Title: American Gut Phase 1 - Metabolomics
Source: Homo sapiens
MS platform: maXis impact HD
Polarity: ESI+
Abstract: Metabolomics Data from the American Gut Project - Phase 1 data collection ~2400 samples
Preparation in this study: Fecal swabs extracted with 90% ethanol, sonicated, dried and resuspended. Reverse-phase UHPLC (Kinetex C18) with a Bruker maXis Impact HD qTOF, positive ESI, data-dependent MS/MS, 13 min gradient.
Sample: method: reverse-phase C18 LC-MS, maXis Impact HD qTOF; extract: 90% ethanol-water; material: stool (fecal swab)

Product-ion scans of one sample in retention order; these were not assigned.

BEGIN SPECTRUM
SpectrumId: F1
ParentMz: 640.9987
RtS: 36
| m/z | intensity |
| ----- | ----- |
| 81.0681 | 267 |
| 292.9281 | 224 |
| 295.1828 | 207 |
| 301.0072 | 310 |
| 363.8560 | 241 |
| 393.7959 | 276 |
| 393.9765 | 224 |
| 478.9951 | 216 |
| 527.9695 | 319 |
| 542.0050 | 224 |
| 578.8255 | 241 |
| 602.0176 | 276 |
| 603.0178 | 233 |
| 641.0016 | 1000 |
END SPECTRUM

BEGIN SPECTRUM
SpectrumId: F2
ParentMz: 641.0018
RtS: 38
| m/z | intensity |
| ----- | ----- |
| 203.0653 | 311 |
| 206.9651 | 422 |
| 242.9399 | 267 |
| 289.9427 | 355 |
| 430.8310 | 211 |
| 490.4336 | 289 |
| 519.9786 | 267 |
| 520.2809 | 200 |
| 553.0452 | 211 |
| 564.0004 | 267 |
| 585.5831 | 244 |
| 602.0218 | 889 |
| 622.0514 | 211 |
| 641.0008 | 1000 |
END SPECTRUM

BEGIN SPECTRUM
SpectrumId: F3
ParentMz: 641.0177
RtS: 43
| m/z | intensity |
| ----- | ----- |
| 336.9481 | 288 |
| 351.9529 | 274 |
| 367.0486 | 343 |
| 388.1457 | 274 |
| 441.1721 | 260 |
| 459.0622 | 288 |
| 483.9987 | 315 |
| 505.8208 | 301 |
| 540.0056 | 712 |
| 558.7937 | 288 |
| 601.9983 | 521 |
| 602.0322 | 1000 |
| 615.9666 | 315 |
| 632.9308 | 370 |
END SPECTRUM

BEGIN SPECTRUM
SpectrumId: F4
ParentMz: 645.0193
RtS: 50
| m/z | intensity |
| ----- | ----- |
| 129.0670 | 227 |
| 248.9819 | 167 |
| 342.9267 | 167 |
| 359.2502 | 182 |
| 423.0766 | 152 |
| 425.0332 | 159 |
| 463.5550 | 242 |
| 505.0352 | 167 |
| 589.1039 | 174 |
| 602.0195 | 144 |
| 639.6907 | 167 |
| 641.5329 | 440 |
| 642.8217 | 258 |
| 645.0146 | 1000 |
END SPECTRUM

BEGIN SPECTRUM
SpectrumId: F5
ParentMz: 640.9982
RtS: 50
| m/z | intensity |
| ----- | ----- |
| 274.9289 | 423 |
| 286.9352 | 423 |
| 289.9203 | 481 |
| 331.9615 | 808 |
| 346.8510 | 404 |
| 353.9591 | 558 |
| 360.0189 | 616 |
| 399.9781 | 423 |
| 536.8882 | 519 |
| 537.0592 | 423 |
| 540.0061 | 462 |
| 543.2714 | 442 |
| 550.7265 | 404 |
| 602.0273 | 1000 |
END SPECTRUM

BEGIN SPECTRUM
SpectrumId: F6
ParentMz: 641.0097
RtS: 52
| m/z | intensity |
| ----- | ----- |
| 118.9728 | 473 |
| 204.9709 | 436 |
| 229.9379 | 545 |
| 294.0978 | 545 |
| 312.9466 | 382 |
| 335.0127 | 418 |
| 406.6877 | 418 |
| 434.8992 | 400 |
| 486.8541 | 418 |
| 532.1177 | 400 |
| 562.0200 | 509 |
| 582.0121 | 618 |
| 602.0176 | 1000 |
| 614.9445 | 509 |
END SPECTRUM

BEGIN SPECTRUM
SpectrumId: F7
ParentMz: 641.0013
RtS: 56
| m/z | intensity |
| ----- | ----- |
| 268.9238 | 304 |
| 291.9336 | 377 |
| 337.2004 | 348 |
| 395.9737 | 391 |
| 435.9828 | 435 |
| 459.9780 | 290 |
| 500.0562 | 290 |
| 531.0251 | 406 |
| 560.8679 | 333 |
| 582.0292 | 377 |
| 595.6545 | 304 |
| 602.0125 | 1000 |
| 622.0087 | 536 |
| 639.2579 | 377 |
END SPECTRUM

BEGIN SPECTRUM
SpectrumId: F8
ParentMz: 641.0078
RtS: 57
| m/z | intensity |
| ----- | ----- |
| 266.9912 | 200 |
| 347.0138 | 185 |
| 357.9546 | 215 |
| 393.9644 | 200 |
| 403.1409 | 237 |
| 517.8388 | 185 |
| 523.5104 | 193 |
| 582.0181 | 341 |
| 584.0107 | 207 |
| 587.1536 | 193 |
| 602.0197 | 1000 |
| 617.9689 | 259 |
| 619.9661 | 244 |
| 641.0109 | 904 |
END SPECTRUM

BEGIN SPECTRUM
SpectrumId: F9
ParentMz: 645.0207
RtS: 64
| m/z | intensity |
| ----- | ----- |
| 221.0782 | 193 |
| 225.0234 | 193 |
| 288.9254 | 170 |
| 309.7092 | 311 |
| 431.0103 | 185 |
| 466.8407 | 245 |
| 517.9945 | 170 |
| 549.1620 | 178 |
| 555.9600 | 333 |
| 594.2274 | 245 |
| 596.9798 | 178 |
| 603.0380 | 193 |
| 641.5071 | 630 |
| 645.0150 | 1000 |
END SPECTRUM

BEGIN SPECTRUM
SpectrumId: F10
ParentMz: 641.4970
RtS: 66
| m/z | intensity |
| ----- | ----- |
| 142.0559 | 604 |
| 185.9825 | 687 |
| 268.8415 | 396 |
| 354.9407 | 396 |
| 412.8226 | 458 |
| 417.3123 | 458 |
| 429.8962 | 791 |
| 470.9773 | 479 |
| 532.8216 | 479 |
| 561.9879 | 396 |
| 579.0541 | 666 |
| 581.9968 | 396 |
| 593.3401 | 458 |
| 602.0266 | 1000 |
END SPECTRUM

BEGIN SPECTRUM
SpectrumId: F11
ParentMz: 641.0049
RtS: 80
| m/z | intensity |
| ----- | ----- |
| 386.8359 | 240 |
| 443.9945 | 260 |
| 475.6579 | 271 |
| 479.9870 | 240 |
| 489.9122 | 281 |
| 501.9987 | 354 |
| 538.8401 | 323 |
| 561.7680 | 260 |
| 582.0178 | 240 |
| 596.8175 | 344 |
| 602.0198 | 625 |
| 604.0458 | 281 |
| 623.0356 | 240 |
| 641.0142 | 1000 |
END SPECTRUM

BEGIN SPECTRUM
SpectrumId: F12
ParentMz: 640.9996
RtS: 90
| m/z | intensity |
| ----- | ----- |
| 246.0671 | 210 |
| 249.9352 | 271 |
| 310.8771 | 259 |
| 325.0135 | 296 |
| 331.0116 | 370 |
| 416.9790 | 235 |
| 427.7992 | 271 |
| 525.7879 | 210 |
| 530.9710 | 222 |
| 542.0007 | 679 |
| 564.8772 | 271 |
| 571.4446 | 259 |
| 602.0206 | 1000 |
| 615.8514 | 370 |
END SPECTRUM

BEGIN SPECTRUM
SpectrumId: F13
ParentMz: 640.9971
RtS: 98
| m/z | intensity |
| ----- | ----- |
| 228.9697 | 338 |
| 268.9371 | 392 |
| 291.9749 | 351 |
| 335.9176 | 365 |
| 337.9574 | 338 |
| 370.9560 | 419 |
| 409.0230 | 338 |
| 442.5171 | 338 |
| 575.1965 | 365 |
| 575.7994 | 406 |
| 602.0165 | 959 |
| 602.0532 | 406 |
| 604.0305 | 378 |
| 640.9995 | 1000 |
END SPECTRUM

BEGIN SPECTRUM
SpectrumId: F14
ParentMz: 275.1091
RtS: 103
| m/z | intensity |
| ----- | ----- |
| 112.9878 | 95 |
| 210.9625 | 77 |
| 231.0830 | 129 |
| 234.9467 | 49 |
| 273.0938 | 67 |
| 275.1072 | 1000 |
END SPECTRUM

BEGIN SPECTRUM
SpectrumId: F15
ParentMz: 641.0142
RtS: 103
| m/z | intensity |
| ----- | ----- |
| 248.9172 | 284 |
| 303.0669 | 383 |
| 306.2574 | 321 |
| 377.4639 | 284 |
| 396.0344 | 432 |
| 469.5088 | 432 |
| 481.9858 | 346 |
| 538.0155 | 321 |
| 540.0141 | 370 |
| 543.2452 | 383 |
| 567.0885 | 333 |
| 602.0298 | 1000 |
| 622.2043 | 309 |
| 641.0187 | 926 |
END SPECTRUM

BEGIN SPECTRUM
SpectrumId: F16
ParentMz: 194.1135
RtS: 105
| m/z | intensity |
| ----- | ----- |
| 114.9529 | 65 |
| 136.9317 | 144 |
| 137.9694 | 93 |
| 148.9921 | 65 |
| 169.9724 | 158 |
| 170.9773 | 93 |
| 172.9299 | 86 |
| 175.1069 | 93 |
| 194.1163 | 1000 |
END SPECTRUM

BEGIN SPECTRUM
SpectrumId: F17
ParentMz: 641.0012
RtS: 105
| m/z | intensity |
| ----- | ----- |
| 125.9929 | 265 |
| 254.9148 | 314 |
| 262.2164 | 323 |
| 353.8737 | 225 |
| 354.9111 | 216 |
| 359.0771 | 216 |
| 393.9712 | 225 |
| 459.9756 | 235 |
| 538.0083 | 294 |
| 582.0093 | 363 |
| 602.0157 | 794 |
| 603.0165 | 343 |
| 619.9478 | 225 |
| 641.0062 | 1000 |
END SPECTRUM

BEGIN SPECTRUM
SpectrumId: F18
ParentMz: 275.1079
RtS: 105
| m/z | intensity |
| ----- | ----- |
| 188.0668 | 39 |
| 194.9142 | 55 |
| 231.0802 | 101 |
| 237.9964 | 48 |
| 249.1235 | 44 |
| 259.1161 | 140 |
| 275.1090 | 1000 |
END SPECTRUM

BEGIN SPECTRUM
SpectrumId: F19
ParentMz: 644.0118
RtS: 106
| m/z | intensity |
| ----- | ----- |
| 196.1328 | 42 |
| 222.9666 | 37 |
| 265.9447 | 36 |
| 339.2205 | 37 |
| 371.9879 | 37 |
| 421.8194 | 42 |
| 519.3055 | 39 |
| 540.0111 | 37 |
| 595.1511 | 44 |
| 602.0302 | 127 |
| 623.0452 | 38 |
| 641.0045 | 189 |
| 641.5115 | 71 |
| 644.0125 | 1000 |
END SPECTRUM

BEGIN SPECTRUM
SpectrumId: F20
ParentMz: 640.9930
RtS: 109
| m/z | intensity |
| ----- | ----- |
| 125.9939 | 240 |
| 185.9459 | 388 |
| 218.0458 | 190 |
| 266.8096 | 198 |
| 287.9503 | 190 |
| 326.2868 | 223 |
| 344.4053 | 306 |
| 377.0544 | 223 |
| 518.0122 | 198 |
| 522.0196 | 215 |
| 582.0035 | 273 |
| 602.0272 | 934 |
| 622.0195 | 207 |
| 641.0019 | 1000 |
END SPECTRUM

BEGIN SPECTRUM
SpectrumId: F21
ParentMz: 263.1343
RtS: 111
| m/z | intensity |
| ----- | ----- |
| 107.0712 | 91 |
| 130.0392 | 106 |
| 132.0980 | 98 |
| 133.1076 | 77 |
| 164.9190 | 77 |
| 208.9115 | 77 |
| 237.0101 | 109 |
| 261.1290 | 1000 |
| 263.1344 | 274 |
END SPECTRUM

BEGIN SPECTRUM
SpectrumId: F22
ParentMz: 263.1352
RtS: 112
| m/z | intensity |
| ----- | ----- |
| 114.9886 | 74 |
| 133.9711 | 51 |
| 170.1244 | 70 |
| 179.8772 | 77 |
| 193.0617 | 74 |
| 197.0738 | 58 |
| 205.1264 | 70 |
| 238.9297 | 54 |
| 240.9415 | 138 |
| 260.9262 | 51 |
| 261.1315 | 1000 |
| 263.1382 | 619 |
END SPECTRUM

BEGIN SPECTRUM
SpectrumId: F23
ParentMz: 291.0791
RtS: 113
| m/z | intensity |
| ----- | ----- |
| 143.0286 | 94 |
| 145.0993 | 134 |
| 154.9456 | 114 |
| 159.0276 | 139 |
| 195.0526 | 109 |
| 201.1082 | 144 |
| 207.0594 | 114 |
| 221.0681 | 208 |
| 227.2061 | 218 |
| 248.0931 | 104 |
| 249.0357 | 178 |
| 256.0401 | 99 |
| 263.9072 | 168 |
| 289.0892 | 1000 |
END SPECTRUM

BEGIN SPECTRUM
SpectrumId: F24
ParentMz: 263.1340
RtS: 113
| m/z | intensity |
| ----- | ----- |
| 167.0556 | 46 |
| 194.9084 | 43 |
| 221.0051 | 62 |
| 224.8392 | 31 |
| 226.9256 | 24 |
| 241.2336 | 43 |
| 261.0897 | 48 |
| 261.1307 | 1000 |
END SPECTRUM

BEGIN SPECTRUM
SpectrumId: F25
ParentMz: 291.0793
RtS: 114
| m/z | intensity |
| ----- | ----- |
| 163.0996 | 123 |
| 177.0421 | 141 |
| 185.9848 | 98 |
| 195.0509 | 71 |
| 222.0179 | 77 |
| 234.9323 | 86 |
| 249.0433 | 169 |
| 265.1022 | 89 |
| 267.1685 | 92 |
| 283.1295 | 98 |
| 285.8936 | 98 |
| 289.0905 | 1000 |
| 289.2125 | 77 |
| 291.0786 | 552 |
END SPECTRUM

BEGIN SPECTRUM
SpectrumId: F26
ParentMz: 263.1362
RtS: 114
| m/z | intensity |
| ----- | ----- |
| 121.0996 | 35 |
| 154.9434 | 28 |
| 167.0493 | 38 |
| 185.1119 | 39 |
| 205.1335 | 34 |
| 239.1505 | 39 |
| 259.0260 | 33 |
| 261.0160 | 21 |
| 261.1300 | 1000 |
| 261.1754 | 24 |
| 263.1375 | 409 |
END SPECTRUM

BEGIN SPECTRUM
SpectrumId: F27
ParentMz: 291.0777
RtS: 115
| m/z | intensity |
| ----- | ----- |
| 152.8943 | 83 |
| 159.0308 | 80 |
| 192.0964 | 72 |
| 196.8879 | 86 |
| 220.0215 | 86 |
| 221.0698 | 66 |
| 231.0924 | 72 |
| 243.1515 | 126 |
| 247.0286 | 98 |
| 257.1620 | 80 |
| 284.9343 | 69 |
| 288.8022 | 83 |
| 289.0868 | 1000 |
| 291.0788 | 741 |
END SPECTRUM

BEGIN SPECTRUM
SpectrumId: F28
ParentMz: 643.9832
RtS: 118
| m/z | intensity |
| ----- | ----- |
| 161.0889 | 417 |
| 290.9286 | 433 |
| 349.2278 | 583 |
| 375.9285 | 417 |
| 452.9805 | 483 |
| 460.9768 | 433 |
| 470.7351 | 450 |
| 517.9813 | 417 |
| 524.7491 | 483 |
| 528.1135 | 550 |
| 597.0372 | 483 |
| 602.0300 | 550 |
| 641.0015 | 700 |
| 641.5115 | 1000 |
END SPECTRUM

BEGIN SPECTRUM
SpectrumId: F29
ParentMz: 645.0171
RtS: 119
| m/z | intensity |
| ----- | ----- |
| 145.0760 | 879 |
| 221.0091 | 848 |
| 309.9498 | 697 |
| 313.9459 | 667 |
| 317.0686 | 787 |
| 349.0186 | 667 |
| 357.2734 | 727 |
| 360.9996 | 969 |
| 397.2310 | 969 |
| 482.3485 | 667 |
| 528.7931 | 697 |
| 541.9523 | 818 |
| 574.8516 | 757 |
| 602.0430 | 1000 |
END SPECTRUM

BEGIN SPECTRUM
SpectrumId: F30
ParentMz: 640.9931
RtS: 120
| m/z | intensity |
| ----- | ----- |
| 360.0333 | 723 |
| 369.1400 | 553 |
| 379.9186 | 659 |
| 433.9839 | 766 |
| 495.0631 | 617 |
| 517.9907 | 553 |
| 577.1842 | 702 |
| 588.8140 | 575 |
| 592.7137 | 553 |
| 602.0183 | 1000 |
| 602.9965 | 745 |
| 605.1265 | 596 |
| 621.3023 | 659 |
| 639.2923 | 638 |
END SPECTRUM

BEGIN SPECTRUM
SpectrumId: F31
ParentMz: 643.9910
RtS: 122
| m/z | intensity |
| ----- | ----- |
| 167.9413 | 469 |
| 213.9656 | 703 |
| 285.0625 | 437 |
| 313.1089 | 469 |
| 354.0009 | 422 |
| 363.0712 | 422 |
| 369.8427 | 453 |
| 414.9926 | 531 |
| 562.0242 | 609 |
| 586.1637 | 422 |
| 622.0239 | 531 |
| 641.0101 | 1000 |
| 641.4955 | 516 |
| 642.0306 | 719 |
END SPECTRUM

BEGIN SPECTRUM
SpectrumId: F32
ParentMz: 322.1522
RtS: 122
| m/z | intensity |
| ----- | ----- |
| 149.0238 | 44 |
| 161.1014 | 57 |
| 164.0685 | 120 |
| 194.9856 | 55 |
| 235.1114 | 61 |
| 251.0767 | 59 |
| 281.0394 | 74 |
| 294.9827 | 52 |
| 302.1894 | 50 |
| 303.1384 | 1000 |
| 304.0538 | 44 |
| 304.1382 | 124 |
| 310.8159 | 61 |
| 322.1534 | 214 |
END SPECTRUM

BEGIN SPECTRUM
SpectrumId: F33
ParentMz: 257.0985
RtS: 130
| m/z | intensity |
| ----- | ----- |
| 140.0689 | 103 |
| 146.9581 | 53 |
| 150.0721 | 61 |
| 175.0744 | 36 |
| 211.1435 | 31 |
| 232.9319 | 40 |
| 238.0507 | 52 |
| 240.1527 | 44 |
| 240.2182 | 38 |
| 257.0997 | 1000 |
END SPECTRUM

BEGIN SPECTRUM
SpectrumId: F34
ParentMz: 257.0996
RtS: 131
| m/z | intensity |
| ----- | ----- |
| 152.1119 | 59 |
| 155.9682 | 55 |
| 197.1170 | 81 |
| 222.1150 | 76 |
| 239.1378 | 55 |
| 241.9613 | 48 |
| 249.0151 | 81 |
| 257.0993 | 1000 |
END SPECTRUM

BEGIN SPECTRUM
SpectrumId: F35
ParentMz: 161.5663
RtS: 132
| m/z | intensity |
| ----- | ----- |
| 84.9597 | 108 |
| 100.9921 | 76 |
| 104.9844 | 97 |
| 118.9949 | 101 |
| 126.0439 | 529 |
| 128.1155 | 83 |
| 139.0514 | 1000 |
| 145.0198 | 122 |
| 148.0564 | 230 |
END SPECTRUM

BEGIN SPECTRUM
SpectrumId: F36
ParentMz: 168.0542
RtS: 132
| m/z | intensity |
| ----- | ----- |
| 82.0154 | 43 |
| 84.9615 | 83 |
| 102.9719 | 26 |
| 125.9862 | 36 |
| 126.0447 | 152 |
| 126.9727 | 83 |
| 127.9816 | 33 |
| 128.0748 | 31 |
| 134.0254 | 56 |
| 139.0461 | 56 |
| 148.0596 | 55 |
| 151.0765 | 36 |
| 163.0263 | 35 |
| 168.0558 | 1000 |
END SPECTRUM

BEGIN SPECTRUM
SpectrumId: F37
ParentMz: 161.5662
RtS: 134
| m/z | intensity |
| ----- | ----- |
| 100.9952 | 120 |
| 126.0442 | 432 |
| 135.0461 | 158 |
| 137.9886 | 75 |
| 139.0533 | 1000 |
| 142.9971 | 113 |
| 145.0182 | 143 |
| 148.0408 | 83 |
| 148.0587 | 165 |
| 156.9686 | 64 |
END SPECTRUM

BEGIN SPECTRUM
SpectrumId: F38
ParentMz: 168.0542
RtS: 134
| m/z | intensity |
| ----- | ----- |
| 84.9588 | 101 |
| 98.9557 | 31 |
| 102.9727 | 81 |
| 114.9685 | 26 |
| 117.0360 | 34 |
| 119.0665 | 26 |
| 126.0419 | 253 |
| 126.9915 | 30 |
| 139.0486 | 258 |
| 144.9545 | 26 |
| 148.0577 | 108 |
| 151.0097 | 44 |
| 155.0476 | 92 |
| 168.0544 | 1000 |
END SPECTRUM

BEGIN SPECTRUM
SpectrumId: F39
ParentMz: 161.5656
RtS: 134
| m/z | intensity |
| ----- | ----- |
| 139.0512 | 1000 |
| 139.9880 | 285 |
| 145.0179 | 224 |
| 148.0546 | 828 |
| 160.0254 | 242 |
END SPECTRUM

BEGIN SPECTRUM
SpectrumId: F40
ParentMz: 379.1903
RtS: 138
| m/z | intensity |
| ----- | ----- |
| 90.9451 | 71 |
| 109.0255 | 94 |
| 117.9585 | 71 |
| 165.0553 | 74 |
| 210.9021 | 87 |
| 250.8899 | 87 |
| 335.1289 | 97 |
| 351.0681 | 84 |
| 355.1962 | 74 |
| 356.0528 | 90 |
| 361.1434 | 268 |
| 377.1415 | 145 |
| 377.1939 | 168 |
| 379.1922 | 1000 |
END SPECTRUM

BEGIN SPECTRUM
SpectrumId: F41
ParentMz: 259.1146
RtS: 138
| m/z | intensity |
| ----- | ----- |
| 102.0945 | 62 |
| 137.0372 | 51 |
| 186.0952 | 81 |
| 201.9328 | 70 |
| 207.0550 | 98 |
| 225.0625 | 45 |
| 229.0420 | 51 |
| 253.0655 | 104 |
| 259.1147 | 1000 |
END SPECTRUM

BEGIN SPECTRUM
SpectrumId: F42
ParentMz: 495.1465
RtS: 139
| m/z | intensity |
| ----- | ----- |
| 83.0487 | 50 |
| 146.0828 | 55 |
| 193.0266 | 46 |
| 269.9233 | 52 |
| 354.4316 | 46 |
| 359.0678 | 47 |
| 376.0454 | 49 |
| 389.8862 | 44 |
| 443.9825 | 49 |
| 492.1938 | 46 |
| 493.1482 | 76 |
| 493.2300 | 58 |
| 493.4895 | 44 |
| 495.1483 | 1000 |
END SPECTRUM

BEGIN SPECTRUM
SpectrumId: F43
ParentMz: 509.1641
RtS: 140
| m/z | intensity |
| ----- | ----- |
| 81.0670 | 91 |
| 89.0591 | 107 |
| 222.1398 | 88 |
| 248.1240 | 94 |
| 305.9492 | 104 |
| 316.8930 | 88 |
| 349.1795 | 123 |
| 360.7381 | 110 |
| 387.1976 | 88 |
| 401.9600 | 88 |
| 437.0901 | 85 |
| 502.2883 | 145 |
| 507.2334 | 123 |
| 509.1664 | 1000 |
END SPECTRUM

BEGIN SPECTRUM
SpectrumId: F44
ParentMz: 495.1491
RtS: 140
| m/z | intensity |
| ----- | ----- |
| 173.9757 | 40 |
| 180.1264 | 72 |
| 181.1218 | 38 |
| 199.0913 | 48 |
| 221.0700 | 41 |
| 289.1601 | 38 |
| 325.1093 | 43 |
| 354.1259 | 49 |
| 375.2032 | 73 |
| 459.1124 | 46 |
| 467.1128 | 61 |
| 493.1087 | 97 |
| 493.2129 | 41 |
| 495.1448 | 1000 |
END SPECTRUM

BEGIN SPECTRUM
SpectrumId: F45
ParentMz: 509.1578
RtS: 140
| m/z | intensity |
| ----- | ----- |
| 184.0774 | 68 |
| 237.0762 | 77 |
| 239.0881 | 153 |
| 259.0978 | 68 |
| 328.9676 | 61 |
| 351.1936 | 66 |
| 367.1574 | 61 |
| 394.1899 | 63 |
| 447.0934 | 63 |
| 450.2203 | 63 |
| 465.8736 | 63 |
| 475.9983 | 70 |
| 489.1830 | 75 |
| 509.1607 | 1000 |
END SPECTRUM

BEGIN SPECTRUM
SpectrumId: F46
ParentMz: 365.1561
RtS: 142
| m/z | intensity |
| ----- | ----- |
| 160.0392 | 21 |
| 239.1506 | 19 |
| 243.0649 | 19 |
| 256.0575 | 18 |
| 256.9474 | 17 |
| 269.2597 | 20 |
| 275.0416 | 18 |
| 305.1578 | 32 |
| 319.1363 | 45 |
| 320.0193 | 24 |
| 327.9178 | 22 |
| 359.8701 | 20 |
| 363.1620 | 853 |
| 365.1565 | 1000 |
END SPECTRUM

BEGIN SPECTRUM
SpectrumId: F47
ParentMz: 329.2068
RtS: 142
| m/z | intensity |
| ----- | ----- |
| 87.0437 | 25 |
| 89.0601 | 990 |
| 90.0641 | 60 |
| 133.0857 | 1000 |
| 134.0896 | 96 |
| 177.1119 | 306 |
| 178.1145 | 58 |
| 195.1230 | 24 |
| 221.1381 | 49 |
| 239.1474 | 57 |
| 283.1777 | 62 |
| 327.1998 | 667 |
| 329.2057 | 45 |
END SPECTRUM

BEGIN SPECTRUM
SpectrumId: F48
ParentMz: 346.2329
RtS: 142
| m/z | intensity |
| ----- | ----- |
| 89.0599 | 434 |
| 90.0631 | 35 |
| 133.0856 | 454 |
| 134.0901 | 44 |
| 177.1115 | 196 |
| 183.0766 | 22 |
| 221.1380 | 45 |
| 239.1493 | 44 |
| 283.1729 | 41 |
| 327.2004 | 1000 |
| 328.2036 | 275 |
| 329.2057 | 27 |
| 344.2296 | 42 |
END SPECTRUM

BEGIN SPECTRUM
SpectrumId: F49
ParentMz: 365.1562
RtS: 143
| m/z | intensity |
| ----- | ----- |
| 305.1563 | 79 |
| 306.1594 | 24 |
| 363.1617 | 1000 |
| 365.1575 | 605 |
END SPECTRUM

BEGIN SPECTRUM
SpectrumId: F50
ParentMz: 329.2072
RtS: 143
| m/z | intensity |
| ----- | ----- |
| 89.0599 | 1000 |
| 90.0633 | 76 |
| 107.0695 | 31 |
| 133.0858 | 932 |
| 134.0901 | 97 |
| 177.1115 | 405 |
| 178.1139 | 43 |
| 195.1180 | 22 |
| 221.1399 | 90 |
| 222.1413 | 28 |
| 239.1476 | 79 |
| 283.1735 | 64 |
| 327.2010 | 855 |
END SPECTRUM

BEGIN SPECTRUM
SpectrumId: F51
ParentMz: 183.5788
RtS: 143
| m/z | intensity |
| ----- | ----- |
| 97.9697 | 221 |
| 100.9910 | 240 |
| 105.0434 | 121 |
| 126.0442 | 457 |
| 131.9722 | 150 |
| 139.0530 | 326 |
| 140.0572 | 118 |
| 148.0551 | 307 |
| 152.0551 | 134 |
| 159.9659 | 447 |
| 161.0644 | 1000 |
| 163.0283 | 329 |
| 180.9639 | 131 |
| 181.0360 | 217 |
END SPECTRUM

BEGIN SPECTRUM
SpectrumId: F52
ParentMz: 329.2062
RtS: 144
| m/z | intensity |
| ----- | ----- |
| 89.0597 | 904 |
| 90.0642 | 61 |
| 107.0713 | 31 |
| 133.0857 | 1000 |
| 134.0897 | 85 |
| 135.0910 | 25 |
| 177.1112 | 371 |
| 178.1139 | 83 |
| 221.1348 | 88 |
| 239.1485 | 116 |
| 283.1716 | 73 |
| 284.1728 | 26 |
| 327.2000 | 812 |
| 329.2072 | 41 |
END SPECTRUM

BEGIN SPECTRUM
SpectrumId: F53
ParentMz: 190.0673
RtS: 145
| m/z | intensity |
| ----- | ----- |
| 95.0730 | 32 |
| 126.0411 | 95 |
| 139.0135 | 72 |
| 139.0509 | 112 |
| 147.0374 | 40 |
| 148.0550 | 297 |
| 154.9717 | 47 |
| 160.9862 | 29 |
| 161.0656 | 317 |
| 167.0364 | 52 |
| 168.0560 | 39 |
| 184.9905 | 23 |
| 190.0668 | 1000 |
END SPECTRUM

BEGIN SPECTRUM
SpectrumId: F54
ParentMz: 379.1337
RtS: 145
| m/z | intensity |
| ----- | ----- |
| 87.0692 | 23 |
| 175.0252 | 20 |
| 233.0803 | 28 |
| 277.0977 | 48 |
| 295.1120 | 20 |
| 319.1365 | 131 |
| 320.1386 | 23 |
| 321.1230 | 41 |
| 377.0684 | 25 |
| 377.1001 | 39 |
| 377.1417 | 1000 |
| 379.1320 | 473 |
END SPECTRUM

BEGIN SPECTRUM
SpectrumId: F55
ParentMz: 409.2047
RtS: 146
| m/z | intensity |
| ----- | ----- |
| 123.0793 | 92 |
| 177.0719 | 86 |
| 212.0546 | 119 |
| 219.1004 | 89 |
| 233.0616 | 95 |
| 243.9728 | 83 |
| 341.2322 | 104 |
| 350.9784 | 101 |
| 389.2077 | 125 |
| 391.1918 | 582 |
| 392.1973 | 92 |
| 406.8402 | 128 |
| 407.1872 | 416 |
| 409.2047 | 1000 |
END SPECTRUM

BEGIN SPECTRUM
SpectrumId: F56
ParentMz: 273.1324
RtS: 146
| m/z | intensity |
| ----- | ----- |
| 142.1147 | 1000 |
| 165.0570 | 774 |
| 189.0534 | 935 |
| 197.0353 | 710 |
| 207.1711 | 871 |
| 208.0166 | 968 |
| 223.0725 | 903 |
| 225.0803 | 677 |
| 246.8769 | 516 |
END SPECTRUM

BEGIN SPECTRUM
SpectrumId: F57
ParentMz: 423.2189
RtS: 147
| m/z | intensity |
| ----- | ----- |
| 84.9625 | 98 |
| 166.0541 | 62 |
| 180.0697 | 68 |
| 212.0670 | 95 |
| 269.1825 | 77 |
| 328.1473 | 107 |
| 331.1711 | 80 |
| 358.4061 | 107 |
| 363.3069 | 86 |
| 401.0523 | 77 |
| 405.0811 | 77 |
| 405.3612 | 101 |
| 421.1649 | 77 |
| 423.2190 | 1000 |
END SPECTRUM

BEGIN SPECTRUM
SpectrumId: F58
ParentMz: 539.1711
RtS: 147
| m/z | intensity |
| ----- | ----- |
| 87.0365 | 51 |
| 107.0678 | 53 |
| 159.0739 | 49 |
| 195.0683 | 45 |
| 213.1128 | 47 |
| 221.0570 | 53 |
| 223.1305 | 55 |
| 419.2219 | 72 |
| 422.3705 | 59 |
| 439.2571 | 47 |
| 479.2618 | 68 |
| 480.7762 | 53 |
| 537.2502 | 89 |
| 539.1725 | 1000 |
END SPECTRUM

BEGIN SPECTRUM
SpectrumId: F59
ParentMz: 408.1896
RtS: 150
| m/z | intensity |
| ----- | ----- |
| 116.0704 | 65 |
| 117.9969 | 61 |
| 127.0730 | 56 |
| 143.0108 | 65 |
| 149.1289 | 69 |
| 217.1428 | 63 |
| 287.1757 | 54 |
| 295.9414 | 67 |
| 297.0415 | 61 |
| 303.3720 | 54 |
| 304.7038 | 71 |
| 363.1635 | 127 |
| 387.1596 | 56 |
| 408.1895 | 1000 |
END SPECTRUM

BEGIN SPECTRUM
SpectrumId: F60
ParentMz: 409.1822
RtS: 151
| m/z | intensity |
| ----- | ----- |
| 251.0787 | 17 |
| 341.2361 | 11 |
| 349.1772 | 22 |
| 407.1881 | 558 |
| 409.1815 | 1000 |
END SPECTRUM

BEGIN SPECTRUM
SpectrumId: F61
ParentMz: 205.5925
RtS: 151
| m/z | intensity |
| ----- | ----- |
| 113.0374 | 78 |
| 126.0414 | 119 |
| 139.0517 | 533 |
| 143.0038 | 100 |
| 145.0182 | 195 |
| 148.0590 | 248 |
| 161.0646 | 998 |
| 163.0287 | 266 |
| 177.0437 | 94 |
| 181.0425 | 191 |
| 182.9893 | 82 |
| 183.0572 | 82 |
| 183.0803 | 1000 |
| 189.0434 | 242 |
END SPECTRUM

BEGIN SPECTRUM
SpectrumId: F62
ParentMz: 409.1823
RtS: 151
| m/z | intensity |
| ----- | ----- |
| 349.1843 | 105 |
| 350.1828 | 21 |
| 407.1888 | 1000 |
| 409.1838 | 446 |
END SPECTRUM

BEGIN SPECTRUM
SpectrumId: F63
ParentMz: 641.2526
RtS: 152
| m/z | intensity |
| ----- | ----- |
| 89.0601 | 185 |
| 133.0856 | 241 |
| 156.0119 | 94 |
| 161.1257 | 21 |
| 177.1116 | 151 |
| 221.1396 | 31 |
| 271.0302 | 78 |
| 371.2266 | 1000 |
| 372.2297 | 195 |
| 373.2333 | 36 |
END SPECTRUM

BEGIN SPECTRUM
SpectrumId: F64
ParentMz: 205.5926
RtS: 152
| m/z | intensity |
| ----- | ----- |
| 98.9587 | 146 |
| 126.0444 | 201 |
| 135.0482 | 130 |
| 139.0520 | 569 |
| 143.0070 | 128 |
| 145.0157 | 124 |
| 148.0548 | 124 |
| 161.0647 | 618 |
| 163.0274 | 230 |
| 167.8988 | 110 |
| 171.9888 | 113 |
| 181.0356 | 333 |
| 183.0773 | 1000 |
| 189.0459 | 225 |
END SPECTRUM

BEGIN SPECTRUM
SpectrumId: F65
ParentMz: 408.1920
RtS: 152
| m/z | intensity |
| ----- | ----- |
| 349.1827 | 765 |
| 350.1856 | 141 |
| 408.1911 | 1000 |
END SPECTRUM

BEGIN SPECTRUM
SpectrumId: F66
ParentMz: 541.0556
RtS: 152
| m/z | intensity |
| ----- | ----- |
| 108.0445 | 30 |
| 116.0300 | 30 |
| 156.0109 | 571 |
| 157.0149 | 72 |
| 158.0098 | 25 |
| 271.0314 | 1000 |
| 272.0341 | 164 |
| 273.0294 | 76 |
END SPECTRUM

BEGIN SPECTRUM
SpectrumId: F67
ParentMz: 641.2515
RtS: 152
| m/z | intensity |
| ----- | ----- |
| 89.0602 | 198 |
| 133.0852 | 237 |
| 156.0127 | 141 |
| 157.0206 | 26 |
| 175.0951 | 25 |
| 177.1100 | 102 |
| 221.1370 | 44 |
| 271.0301 | 151 |
| 272.0323 | 40 |
| 327.2032 | 27 |
| 371.2274 | 1000 |
| 372.2336 | 117 |
| 373.2293 | 22 |
| 602.0201 | 21 |
END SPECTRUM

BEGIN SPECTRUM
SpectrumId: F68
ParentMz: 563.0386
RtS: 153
| m/z | intensity |
| ----- | ----- |
| 156.0068 | 25 |
| 267.1004 | 21 |
| 271.0301 | 26 |
| 292.9638 | 28 |
| 293.0125 | 1000 |
| 294.0154 | 115 |
| 295.0097 | 92 |
| 303.9781 | 22 |
| 311.0250 | 66 |
| 344.9951 | 27 |
| 428.0587 | 25 |
| 481.2653 | 171 |
| 482.2629 | 58 |
| 514.9788 | 27 |
END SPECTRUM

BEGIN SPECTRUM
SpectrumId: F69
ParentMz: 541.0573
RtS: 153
| m/z | intensity |
| ----- | ----- |
| 92.0502 | 26 |
| 98.0631 | 20 |
| 108.0431 | 28 |
| 116.0284 | 44 |
| 156.0106 | 659 |
| 157.0181 | 52 |
| 158.0111 | 30 |
| 219.0700 | 24 |
| 253.9987 | 28 |
| 271.0312 | 1000 |
| 272.0320 | 199 |
| 273.0325 | 141 |
| 459.2784 | 34 |
| 461.2843 | 35 |
END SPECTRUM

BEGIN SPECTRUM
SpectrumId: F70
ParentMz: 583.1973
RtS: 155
| m/z | intensity |
| ----- | ----- |
| 81.0688 | 70 |
| 83.0515 | 73 |
| 257.1150 | 73 |
| 281.1669 | 85 |
| 332.9285 | 79 |
| 338.0785 | 79 |
| 425.6515 | 97 |
| 435.2062 | 85 |
| 463.2715 | 135 |
| 486.5411 | 73 |
| 505.1609 | 88 |
| 558.0353 | 114 |
| 581.2623 | 100 |
| 583.1998 | 1000 |
END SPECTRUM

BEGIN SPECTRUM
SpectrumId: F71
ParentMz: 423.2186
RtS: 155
| m/z | intensity |
| ----- | ----- |
| 128.0691 | 80 |
| 210.0421 | 78 |
| 212.0555 | 73 |
| 250.9468 | 61 |
| 281.1073 | 67 |
| 307.3187 | 69 |
| 345.1356 | 59 |
| 363.1631 | 259 |
| 365.1737 | 96 |
| 374.9411 | 67 |
| 410.1615 | 67 |
| 421.1093 | 61 |
| 421.1677 | 865 |
| 423.2216 | 1000 |
END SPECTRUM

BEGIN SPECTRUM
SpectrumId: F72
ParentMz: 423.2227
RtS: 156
| m/z | intensity |
| ----- | ----- |
| 103.0165 | 73 |
| 107.0748 | 71 |
| 159.9676 | 73 |
| 202.0871 | 62 |
| 311.1310 | 65 |
| 332.2106 | 71 |
| 337.1997 | 82 |
| 338.0732 | 65 |
| 341.1971 | 104 |
| 367.1148 | 68 |
| 402.1523 | 90 |
| 421.1288 | 73 |
| 421.1673 | 396 |
| 423.2206 | 1000 |
END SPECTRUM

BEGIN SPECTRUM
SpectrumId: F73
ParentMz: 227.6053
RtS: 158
| m/z | intensity |
| ----- | ----- |
| 89.0584 | 42 |
| 139.0522 | 129 |
| 145.0154 | 201 |
| 148.0578 | 67 |
| 160.0600 | 57 |
| 161.0639 | 460 |
| 163.0278 | 193 |
| 174.0741 | 99 |
| 181.0390 | 145 |
| 183.0781 | 512 |
| 189.0453 | 142 |
| 205.0913 | 1000 |
| 207.0536 | 381 |
| 225.0639 | 88 |
END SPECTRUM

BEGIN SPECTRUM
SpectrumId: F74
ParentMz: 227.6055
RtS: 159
| m/z | intensity |
| ----- | ----- |
| 126.0451 | 133 |
| 139.0515 | 186 |
| 145.0166 | 70 |
| 145.9347 | 85 |
| 148.0650 | 98 |
| 161.0653 | 526 |
| 163.0280 | 454 |
| 174.0679 | 157 |
| 181.0367 | 210 |
| 183.0767 | 838 |
| 189.0446 | 489 |
| 205.0921 | 1000 |
| 207.0526 | 539 |
| 225.0664 | 159 |
END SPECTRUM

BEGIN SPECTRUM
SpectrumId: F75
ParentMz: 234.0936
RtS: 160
| m/z | intensity |
| ----- | ----- |
| 126.0442 | 147 |
| 139.0206 | 80 |
| 146.0392 | 59 |
| 147.0372 | 107 |
| 152.0581 | 115 |
| 155.0525 | 88 |
| 159.0477 | 65 |
| 161.0655 | 338 |
| 162.0695 | 61 |
| 183.0784 | 187 |
| 203.0738 | 63 |
| 205.0890 | 258 |
| 207.0462 | 67 |
| 234.0945 | 1000 |
END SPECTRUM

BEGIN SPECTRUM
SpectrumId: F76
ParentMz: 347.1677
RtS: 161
| m/z | intensity |
| ----- | ----- |
| 100.0753 | 56 |
| 114.0545 | 58 |
| 130.0836 | 53 |
| 140.1481 | 53 |
| 180.0378 | 60 |
| 187.0963 | 60 |
| 187.1443 | 69 |
| 225.0591 | 71 |
| 310.0990 | 56 |
| 318.1491 | 58 |
| 326.0968 | 64 |
| 345.1478 | 153 |
| 345.2080 | 76 |
| 347.1671 | 1000 |
END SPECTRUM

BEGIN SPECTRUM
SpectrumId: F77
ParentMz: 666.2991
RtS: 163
| m/z | intensity |
| ----- | ----- |
| 177.1151 | 83 |
| 222.2238 | 120 |
| 323.1700 | 101 |
| 370.1328 | 89 |
| 473.1161 | 117 |
| 516.2750 | 89 |
| 551.3261 | 166 |
| 568.9197 | 86 |
| 569.3159 | 1000 |
| 570.3089 | 386 |
| 571.3336 | 98 |
| 585.2844 | 98 |
| 622.0277 | 150 |
| 663.2806 | 138 |
END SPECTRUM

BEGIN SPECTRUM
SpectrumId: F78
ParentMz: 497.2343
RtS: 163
| m/z | intensity |
| ----- | ----- |
| 76.0609 | 19 |
| 290.2030 | 19 |
| 303.1381 | 18 |
| 357.1660 | 18 |
| 451.2155 | 26 |
| 453.1936 | 16 |
| 481.1795 | 19 |
| 494.2529 | 18 |
| 495.2399 | 782 |
| 497.2361 | 1000 |
END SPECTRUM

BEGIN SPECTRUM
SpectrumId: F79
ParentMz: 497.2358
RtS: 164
| m/z | intensity |
| ----- | ----- |
| 407.1865 | 17 |
| 495.2416 | 614 |
| 497.2355 | 1000 |
END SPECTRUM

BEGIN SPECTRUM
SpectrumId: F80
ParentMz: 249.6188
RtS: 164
| m/z | intensity |
| ----- | ----- |
| 89.0613 | 120 |
| 139.0508 | 103 |
| 145.0154 | 116 |
| 161.0641 | 293 |
| 163.0281 | 283 |
| 181.0370 | 106 |
| 183.0777 | 269 |
| 189.0426 | 152 |
| 196.0855 | 124 |
| 205.0913 | 358 |
| 207.0540 | 325 |
| 225.0633 | 98 |
| 227.1035 | 1000 |
| 233.0688 | 328 |
END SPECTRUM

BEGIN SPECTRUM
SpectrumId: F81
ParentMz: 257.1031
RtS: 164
| m/z | intensity |
| ----- | ----- |
| 134.9770 | 90 |
| 138.0332 | 188 |
| 147.0376 | 479 |
| 161.0439 | 96 |
| 176.9865 | 79 |
| 179.0009 | 221 |
| 182.0541 | 208 |
| 204.0677 | 166 |
| 205.0149 | 127 |
| 205.0899 | 155 |
| 235.0908 | 293 |
| 240.0244 | 74 |
| 249.0426 | 147 |
| 257.1014 | 1000 |
END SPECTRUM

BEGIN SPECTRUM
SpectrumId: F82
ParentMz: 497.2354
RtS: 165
| m/z | intensity |
| ----- | ----- |
| 437.2370 | 118 |
| 438.2388 | 22 |
| 495.2415 | 1000 |
| 497.2366 | 327 |
END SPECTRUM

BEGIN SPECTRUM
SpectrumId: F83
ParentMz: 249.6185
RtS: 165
| m/z | intensity |
| ----- | ----- |
| 145.0204 | 89 |
| 151.8989 | 75 |
| 161.0637 | 422 |
| 163.0274 | 138 |
| 174.0708 | 141 |
| 181.0345 | 148 |
| 183.0804 | 448 |
| 189.0439 | 135 |
| 205.0331 | 74 |
| 205.0939 | 414 |
| 207.0527 | 586 |
| 225.0665 | 90 |
| 227.1037 | 1000 |
| 233.0681 | 143 |
END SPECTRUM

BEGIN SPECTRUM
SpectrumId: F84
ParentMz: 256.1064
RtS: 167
| m/z | intensity |
| ----- | ----- |
| 117.0392 | 123 |
| 119.0466 | 163 |
| 138.0370 | 237 |
| 139.0519 | 103 |
| 146.0370 | 117 |
| 152.0645 | 210 |
| 168.0604 | 123 |
| 174.0748 | 107 |
| 205.0209 | 103 |
| 205.0905 | 193 |
| 223.1447 | 123 |
| 249.0444 | 103 |
| 251.0570 | 190 |
| 256.1065 | 1000 |
END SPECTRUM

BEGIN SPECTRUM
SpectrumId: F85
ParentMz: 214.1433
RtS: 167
| m/z | intensity |
| ----- | ----- |
| 83.0875 | 182 |
| 126.0901 | 1000 |
| 127.0923 | 111 |
| 143.9800 | 71 |
| 154.9470 | 72 |
| 158.0229 | 47 |
| 167.9521 | 54 |
| 170.9502 | 37 |
| 172.9560 | 42 |
| 179.1023 | 47 |
| 190.9849 | 37 |
| 196.1239 | 72 |
| 205.0385 | 62 |
| 214.1453 | 857 |
END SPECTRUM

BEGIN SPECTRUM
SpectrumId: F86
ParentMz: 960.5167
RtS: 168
| m/z | intensity |
| ----- | ----- |
| 137.0571 | 107 |
| 183.1120 | 168 |
| 195.1158 | 107 |
| 223.0762 | 111 |
| 271.1167 | 125 |
| 279.1225 | 113 |
| 289.1511 | 158 |
| 297.1317 | 104 |
| 337.1881 | 102 |
| 339.1431 | 121 |
| 623.3188 | 119 |
| 681.3691 | 115 |
| 725.3870 | 238 |
| 960.5208 | 1000 |
END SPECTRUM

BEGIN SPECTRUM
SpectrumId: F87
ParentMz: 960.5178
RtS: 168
| m/z | intensity |
| ----- | ----- |
| 193.0928 | 110 |
| 195.1209 | 102 |
| 217.1577 | 102 |
| 229.1101 | 117 |
| 269.1418 | 108 |
| 285.0243 | 105 |
| 357.1599 | 115 |
| 569.2862 | 149 |
| 659.3485 | 131 |
| 725.3940 | 144 |
| 726.3958 | 165 |
| 743.3932 | 138 |
| 942.5021 | 110 |
| 960.5098 | 1000 |
END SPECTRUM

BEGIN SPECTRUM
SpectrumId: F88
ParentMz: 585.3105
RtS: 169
| m/z | intensity |
| ----- | ----- |
| 156.0123 | 101 |
| 189.0393 | 130 |
| 233.0716 | 252 |
| 272.1377 | 107 |
| 277.0933 | 104 |
| 295.0935 | 96 |
| 313.0998 | 99 |
| 336.9984 | 107 |
| 345.1804 | 101 |
| 541.2537 | 328 |
| 567.3083 | 290 |
| 568.3113 | 136 |
| 583.2903 | 452 |
| 585.3043 | 1000 |
END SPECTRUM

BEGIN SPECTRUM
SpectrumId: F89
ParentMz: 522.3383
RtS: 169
| m/z | intensity |
| ----- | ----- |
| 87.0440 | 35 |
| 89.0601 | 455 |
| 133.0855 | 456 |
| 134.0884 | 30 |
| 177.1115 | 196 |
| 221.1380 | 83 |
| 265.1645 | 30 |
| 309.1885 | 30 |
| 459.2781 | 30 |
| 503.3060 | 1000 |
| 504.3100 | 219 |
| 505.3109 | 47 |
| 520.3329 | 850 |
| 522.3387 | 47 |
END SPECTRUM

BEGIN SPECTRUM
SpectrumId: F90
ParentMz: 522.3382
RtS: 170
| m/z | intensity |
| ----- | ----- |
| 87.0449 | 37 |
| 89.0601 | 517 |
| 133.0857 | 489 |
| 134.0890 | 37 |
| 177.1118 | 221 |
| 221.1378 | 78 |
| 265.1630 | 48 |
| 271.1307 | 31 |
| 459.2769 | 43 |
| 503.3054 | 1000 |
| 504.3089 | 223 |
| 505.3093 | 60 |
| 520.3326 | 904 |
| 522.3376 | 42 |
END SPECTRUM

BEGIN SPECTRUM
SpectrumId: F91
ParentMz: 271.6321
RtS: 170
| m/z | intensity |
| ----- | ----- |
| 145.0167 | 206 |
| 161.0663 | 198 |
| 163.0287 | 173 |
| 174.0751 | 82 |
| 183.0783 | 161 |
| 189.0418 | 153 |
| 196.0853 | 99 |
| 205.0906 | 94 |
| 207.0527 | 270 |
| 225.0618 | 140 |
| 227.1037 | 390 |
| 233.0698 | 201 |
| 249.1196 | 1000 |
| 251.0798 | 439 |
END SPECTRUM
